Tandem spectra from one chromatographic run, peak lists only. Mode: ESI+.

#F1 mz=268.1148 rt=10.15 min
87.045 577
101.059 999
102.062 167
112.076 130
122.084 119
130.086 202
147.094 88
161.104 90
168.085 94
172.096 331
174.098 135
181.099 117
185.098 103
186.111 590
187.115 123
189.091 98
191.093 100
201.127 86
203.103 90
205.082 88
211.113 120
212.114 128
222.019 88
224.125 89
229.113 93
240.140 90
254.138 119
268.117 90

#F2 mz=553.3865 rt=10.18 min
87.046 121
117.963 162
153.138 107
170.130 134
170.903 107
184.889 219
185.037 121
205.100 109
216.132 107
247.841 109
263.196 186
269.039 134
308.949 123
309.939 120
312.169 158
313.180 999
316.119 142
319.834 103
327.221 110
340.193 109
357.033 132
487.329 107
511.411 105
517.874 112
550.634 164
551.345 138
551.626 160
553.386 526

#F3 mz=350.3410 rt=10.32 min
87.043 325
97.102 309
123.121 370
136.048 309
137.038 376
142.160 410
162.105 404
163.111 381
172.094 359
187.003 421
194.095 342
205.100 320
212.097 320
215.034 466
225.037 325
227.201 337
253.108 331
266.057 337
266.190 572
268.062 320
268.172 449
271.173 331
291.273 325
292.302 359
306.174 337
323.056 359
348.340 359
350.341 999

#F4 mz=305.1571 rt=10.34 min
80.948 173
83.072 141
108.089 204
123.092 155
124.089 130
134.077 120
144.077 128
147.090 131
150.093 128
167.099 116
172.895 116
175.099 120
181.139 124
191.873 118
194.174 130
197.158 133
198.102 202
206.106 118
207.130 275
231.125 130
236.130 135
245.116 135
263.121 139
264.137 135
266.148 118
303.141 122
303.161 161
305.159 999

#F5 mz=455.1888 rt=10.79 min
90.978 38
101.059 25
136.006 18
145.045 21
148.032 22
158.968 20
159.117 20
172.012 21
172.098 25
179.037 20
182.904 19
184.889 21
190.968 16
194.080 16
197.066 16
200.136 18
202.106 19
216.923 31
232.900 19
233.012 19
241.188 16
252.871 23
372.118 18
373.194 17
391.182 16
416.196 18
452.962 18
455.189 999

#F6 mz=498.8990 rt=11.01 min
90.977 455
100.076 94
132.098 82
133.084 93
156.997 96
158.963 986
172.099 107
184.890 119
186.109 176
186.883 84
191.978 94
196.126 182
208.111 93
226.877 86
226.952 999
235.138 88
252.880 82
254.095 105
268.115 125
272.149 157
280.143 85
284.811 90
312.239 92
330.242 85
365.893 100
415.238 86
422.212 92
478.756 89

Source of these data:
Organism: Homo sapiens
Instrument: maXis (Bruker Daltonics maXis series)
Preparation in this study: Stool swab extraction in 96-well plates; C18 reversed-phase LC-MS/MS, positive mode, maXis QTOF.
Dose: dilution factor 100
Material: human stool
Project: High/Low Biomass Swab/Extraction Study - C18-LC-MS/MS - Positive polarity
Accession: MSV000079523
